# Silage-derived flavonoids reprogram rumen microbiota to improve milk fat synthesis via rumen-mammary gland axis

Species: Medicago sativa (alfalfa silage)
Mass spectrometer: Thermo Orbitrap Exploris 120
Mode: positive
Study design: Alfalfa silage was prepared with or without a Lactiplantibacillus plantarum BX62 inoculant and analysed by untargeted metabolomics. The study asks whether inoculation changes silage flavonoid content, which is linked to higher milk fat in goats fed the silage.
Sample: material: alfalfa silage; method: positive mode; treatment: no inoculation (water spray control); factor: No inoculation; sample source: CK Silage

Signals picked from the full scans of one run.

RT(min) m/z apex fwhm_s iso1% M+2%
3.41 333.0604 4.2e6 4 19 -
3.41 1091.5629 3.7e6 3 58 27
3.41 233.1170 2.3e6 3 - -
3.41 380.2097 1.9e6 5 - -
3.41 405.1181 1.5e6 3 - -
3.41 318.2272 1.2e6 4 - -
3.42 293.2109 1.0e7 5 20 -
3.42 323.1830 7.6e6 14 17 -
3.42 253.1414 7.0e6 4 12 -
3.42 394.2566 4.6e6 3 24 -
3.42 385.1985 3.4e6 5 20 -
3.42 440.3006 2.1e6 7 - -
3.42 247.1690 2.0e6 4 - -
3.42 371.1486 1.8e6 4 - -
3.42 336.2530 1.4e6 4 - -
3.43 287.0912 6.0e6 3 17 -
3.43 209.1171 4.4e6 3 - -
3.43 265.0835 3.6e6 3 - -
3.43 476.3011 3.4e6 5 26 -
3.43 406.2444 2.6e6 3 - -
3.43 372.2743 1.9e6 3 - -
3.43 345.0966 1.3e6 3 - -
3.43 244.1541 1.3e6 3 - -
3.43 399.2354 1.2e6 6 - -
3.43 269.1745 3.1e6 3 - -
3.43 173.1323 2.6e6 5 - -
3.43 109.0646 2.2e6 3 - -
3.44 945.5050 7.7e6 3 48 18
3.44 275.2003 6.9e6 5 - -
3.44 135.1167 5.8e6 3 13 -
3.44 606.2575 3.9e6 3 36 -
3.44 269.1362 3.5e6 4 - -
3.44 490.3172 2.2e6 7 - -
3.44 228.2320 1.8e6 4 - -
3.44 292.1767 1.5e6 3 - -
3.44 483.1469 1.2e6 4 - -
3.45 119.0854 3.9e6 4 - -
3.45 109.1010 3.2e6 4 - -
3.45 303.2164 2.7e6 4 - -
3.45 967.4870 2.4e6 3 56 -
